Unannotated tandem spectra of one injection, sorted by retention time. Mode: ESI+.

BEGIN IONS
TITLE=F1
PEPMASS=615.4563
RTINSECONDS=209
85.100 1
89.060 3
117.094 1
133.085 5
155.096 1
177.113 3
221.136 2
243.148 1
265.163 1
309.187 1
341.336 1
341.358 1
353.217 1
385.369 1
397.245 1
468.375 1
472.288 1
473.402 1
480.807 2
491.433 1
529.332 1
555.280 1
598.429 1
598.463 1
606.941 16
607.445 6
613.502 1
615.453 100
END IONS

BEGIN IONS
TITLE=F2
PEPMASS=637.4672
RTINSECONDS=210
59.063 1
85.103 1
89.061 1
133.086 3
177.112 3
199.129 1
221.136 2
251.181 1
301.141 1
309.194 1
341.333 2
341.353 1
358.359 1
359.365 3
385.376 1
397.243 1
413.261 1
485.294 1
496.402 1
502.818 1
515.256 2
517.317 9
535.440 1
577.285 1
577.360 3
619.432 1
619.560 1
620.495 1
628.959 9
629.451 4
635.415 2
637.466 100
END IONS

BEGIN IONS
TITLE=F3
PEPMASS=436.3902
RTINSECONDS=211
71.088 3
113.132 4
149.022 76
157.100 5
167.034 14
175.111 3
239.180 3
261.043 4
261.150 5
279.157 11
325.287 5
341.319 4
355.338 4
365.321 56
376.285 5
377.129 9
383.331 99
391.285 85
401.342 94
418.348 5
419.355 100
END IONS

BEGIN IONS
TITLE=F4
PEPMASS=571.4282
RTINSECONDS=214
57.070 1
59.061 1
85.103 1
87.045 1
89.061 4
117.092 1
133.086 6
155.100 1
177.111 4
199.122 1
221.136 2
243.150 1
265.162 1
295.695 1
309.193 2
341.349 2
353.212 1
385.359 1
397.240 1
399.822 1
413.270 3
428.270 2
436.779 2
513.250 1
527.240 1
554.394 1
562.912 20
563.418 8
569.603 1
571.427 100
END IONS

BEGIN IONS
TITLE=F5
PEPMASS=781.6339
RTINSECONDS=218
381.298 100
781.642 47
END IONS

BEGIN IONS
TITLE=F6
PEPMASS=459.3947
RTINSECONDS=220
59.063 44
69.045 7
301.138 5
399.277 2
399.327 3
441.343 2
459.394 100
END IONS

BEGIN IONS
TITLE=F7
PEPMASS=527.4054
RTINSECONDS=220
59.062 3
71.087 1
85.103 1
89.059 6
102.066 2
133.084 8
177.112 5
221.141 5
243.153 1
265.163 3
328.199 1
341.339 4
384.235 7
392.755 2
423.344 1
469.325 3
474.433 2
492.459 5
503.285 4
509.403 2
510.365 8
510.450 2
518.892 39
519.378 1
519.398 6
525.738 1
527.403 100
END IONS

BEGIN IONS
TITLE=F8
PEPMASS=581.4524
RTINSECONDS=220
59.063 16
180.974 3
181.019 1
184.079 1
301.140 8
302.137 3
302.152 8
303.147 9
324.117 1
326.309 1
354.349 1
423.323 6
423.346 3
477.294 1
499.317 1
545.479 1
563.403 1
581.453 100
END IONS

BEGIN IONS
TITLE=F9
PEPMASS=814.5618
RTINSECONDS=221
184.072 7
387.217 1
413.266 21
414.269 23
423.235 1
629.550 1
655.497 2
673.499 4
778.498 2
778.521 2
796.540 16
811.992 1
814.554 100
END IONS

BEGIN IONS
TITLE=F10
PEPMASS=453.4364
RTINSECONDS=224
59.062 59
60.085 5
81.066 3
88.114 3
109.101 4
133.083 7
175.138 4
227.207 5
239.151 19
240.152 13
282.225 6
301.136 8
344.307 7
354.314 3
379.373 3
393.180 7
393.294 6
393.345 3
393.889 4
412.344 4
413.265 100
418.348 5
418.380 6
435.286 4
435.339 14
435.383 19
435.424 4
436.354 36
436.391 13
436.433 6
END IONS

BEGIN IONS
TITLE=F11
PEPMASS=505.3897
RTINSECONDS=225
57.072 2
59.063 1
89.060 5
115.088 2
123.118 2
133.085 7
149.022 3
155.099 1
175.128 1
177.112 5
221.142 2
259.161 2
309.189 1
328.281 1
341.349 2
342.347 2
362.223 4
366.338 2
391.268 2
422.249 2
431.384 2
432.374 5
432.399 3
443.307 1
445.335 1
447.391 1
459.285 1
470.348 3
470.381 1
488.362 3
488.387 2
495.295 1
496.875 30
497.381 8
503.309 3
505.392 100
END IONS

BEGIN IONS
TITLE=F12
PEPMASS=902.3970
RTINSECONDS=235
649.210 5
689.241 5
767.288 13
807.319 11
885.365 100
886.368 28
887.325 5
902.392 12
END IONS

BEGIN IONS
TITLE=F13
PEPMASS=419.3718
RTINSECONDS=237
71.087 5
85.101 3
127.146 4
149.022 20
157.101 7
159.115 6
167.037 3
173.132 4
271.236 5
275.164 7
293.176 5
325.297 3
355.339 6
365.321 72
383.329 100
384.321 5
401.339 18
END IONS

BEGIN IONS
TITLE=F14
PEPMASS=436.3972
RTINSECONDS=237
149.022 32
157.100 3
167.034 4
279.153 4
365.319 26
383.330 45
391.284 29
401.345 17
418.380 4
419.311 6
419.368 100
436.399 19
END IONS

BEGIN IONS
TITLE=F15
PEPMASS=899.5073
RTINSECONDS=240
184.067 4
881.557 8
882.555 8
886.409 4
887.333 4
891.372 100
892.386 38
END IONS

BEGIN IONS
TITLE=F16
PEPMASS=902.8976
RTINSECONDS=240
649.213 4
650.217 4
689.244 5
690.248 5
767.291 11
768.294 12
807.323 8
808.325 10
885.367 82
886.371 100
887.371 23
888.330 6
902.895 5
END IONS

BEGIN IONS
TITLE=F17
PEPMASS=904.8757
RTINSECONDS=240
769.297 5
770.301 5
809.328 4
810.329 4
885.370 23
886.372 10
887.375 49
888.377 100
889.378 3
904.874 5
END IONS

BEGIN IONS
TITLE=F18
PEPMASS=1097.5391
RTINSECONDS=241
885.367 100
886.363 29
902.393 22
902.894 3
903.402 5
END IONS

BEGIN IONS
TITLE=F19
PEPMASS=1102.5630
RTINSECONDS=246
885.356 100
885.411 20
886.359 13
886.396 20
902.324 4
902.374 11
902.401 22
902.435 7
902.870 13
902.906 15
903.372 19
907.315 10
907.350 40
908.342 19
909.355 15
919.507 6
1040.438 3
1042.364 5
1042.419 11
1043.367 14
1058.377 5
1102.566 18
END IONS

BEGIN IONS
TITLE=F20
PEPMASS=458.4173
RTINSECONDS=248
88.113 83
285.173 3
315.181 3
391.357 5
398.296 18
398.347 3
399.330 5
405.379 3
407.381 3
409.332 5
423.370 4
423.389 8
441.336 9
441.388 9
458.418 100
END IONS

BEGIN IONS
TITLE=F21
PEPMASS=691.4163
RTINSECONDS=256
301.140 34
413.267 100
691.425 33
END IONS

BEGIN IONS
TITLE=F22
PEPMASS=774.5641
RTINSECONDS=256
184.072 16
756.467 2
756.547 57
774.559 100
END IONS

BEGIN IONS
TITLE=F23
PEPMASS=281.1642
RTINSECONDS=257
121.029 4
123.034 5
149.023 55
150.026 81
151.028 100
205.086 5
206.089 7
207.093 18
281.166 23
END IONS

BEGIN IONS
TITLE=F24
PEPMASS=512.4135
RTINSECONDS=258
89.063 3
133.089 8
175.084 1
177.108 6
221.137 2
239.151 4
327.196 26
351.258 5
399.363 1
411.280 1
452.300 2
459.314 1
459.355 4
463.377 9
463.413 5
477.242 1
477.380 3
477.423 10
477.490 2
495.388 11
495.407 4
510.781 2
512.415 100
END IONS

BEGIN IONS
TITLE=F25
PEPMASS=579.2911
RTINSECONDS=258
301.140 100
579.293 20
END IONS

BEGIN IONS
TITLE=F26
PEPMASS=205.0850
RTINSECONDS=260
121.030 12
149.021 100
END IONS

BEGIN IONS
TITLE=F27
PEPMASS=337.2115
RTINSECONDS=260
59.063 100
238.259 3
279.092 4
337.214 58
END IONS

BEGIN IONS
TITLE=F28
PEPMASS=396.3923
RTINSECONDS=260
59.063 70
88.042 5
95.085 2
116.112 2
118.081 3
118.120 10
161.097 4
173.040 3
210.123 2
295.197 20
308.295 3
310.300 7
326.300 4
338.348 5
351.331 10
354.298 28
368.345 3
368.361 3
379.244 13
379.317 21
379.355 16
396.394 100
END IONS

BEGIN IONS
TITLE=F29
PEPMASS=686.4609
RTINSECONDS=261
149.023 35
167.033 8
205.083 10
261.148 4
279.160 32
391.284 100
408.311 4
686.466 13
END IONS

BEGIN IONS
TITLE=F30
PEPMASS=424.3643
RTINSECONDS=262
57.072 2
59.068 2
83.089 3
89.061 10
95.084 2
133.081 7
133.092 2
137.025 7
146.121 3
151.098 3
172.116 4
221.133 3
239.151 42
364.304 5
379.301 10
389.279 3
389.297 1
406.374 6
407.302 3
407.344 41
424.362 100
END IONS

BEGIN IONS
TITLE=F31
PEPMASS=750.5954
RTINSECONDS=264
184.073 49
413.264 100
732.478 5
732.524 6
END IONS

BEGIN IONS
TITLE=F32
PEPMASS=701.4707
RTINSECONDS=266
311.258 100
666.495 3
683.474 17
END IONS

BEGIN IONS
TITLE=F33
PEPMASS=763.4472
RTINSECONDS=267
184.073 1
311.248 1
360.327 1
361.322 1
425.346 1
435.188 1
453.206 1
577.531 1
578.516 5
622.472 1
622.506 2
703.519 1
745.537 2
761.009 1
763.449 100
END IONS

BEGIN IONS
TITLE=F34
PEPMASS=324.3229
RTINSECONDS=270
86.098 3
88.109 2
97.065 1
101.061 1
109.101 1
149.024 17
156.135 1
205.086 7
205.144 1
223.113 4
241.165 1
278.216 1
279.091 1
279.157 12
282.277 3
289.161 1
289.215 2
307.115 3
307.183 2
307.247 3
324.325 100
END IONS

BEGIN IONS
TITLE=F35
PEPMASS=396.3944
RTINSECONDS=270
59.063 95
343.325 5
360.346 4
361.342 6
379.306 4
379.344 9
379.360 5
396.394 100
END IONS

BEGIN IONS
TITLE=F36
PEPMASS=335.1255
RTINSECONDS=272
84.082 1
149.024 6
252.169 2
252.212 1
335.129 100
END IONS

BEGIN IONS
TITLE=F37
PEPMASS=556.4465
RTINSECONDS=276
59.064 2
88.110 2
89.064 3
133.084 4
137.097 1
167.034 1
177.109 1
177.123 2
221.135 4
223.090 3
251.084 1
269.107 3
278.161 1
283.172 2
283.265 27
371.222 20
436.296 1
457.358 2
477.386 1
503.437 1
503.467 2
520.526 2
521.394 7
521.420 1
521.499 2
538.515 2
539.379 2
539.401 11
539.469 12
556.443 100
END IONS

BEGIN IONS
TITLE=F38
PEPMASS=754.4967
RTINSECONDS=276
184.071 2
185.132 1
256.260 1
257.269 1
313.275 2
391.251 2
568.518 1
569.546 2
570.530 3
571.538 6
595.461 2
595.489 1
598.378 1
613.484 28
692.539 1
694.536 2
695.531 11
696.533 1
711.477 1
736.488 4
736.521 2
737.482 1
737.601 2
754.499 100
END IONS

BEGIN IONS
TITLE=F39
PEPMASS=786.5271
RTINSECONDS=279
184.072 4
311.258 74
313.278 5
359.258 3
361.273 53
597.494 3
733.476 2
751.494 14
768.501 4
768.565 5
769.505 33
786.537 100
END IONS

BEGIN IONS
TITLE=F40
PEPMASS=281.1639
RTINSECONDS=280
121.029 5
122.030 4
123.033 3
149.022 56
150.026 75
151.027 100
206.091 6
207.091 17
281.166 20
END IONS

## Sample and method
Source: Mus musculus
Material: macrophages
Treatment: adipocyte conditioned medium, BSA
Method: QTOF positive mode
Genotype: RAGE knockout
Title: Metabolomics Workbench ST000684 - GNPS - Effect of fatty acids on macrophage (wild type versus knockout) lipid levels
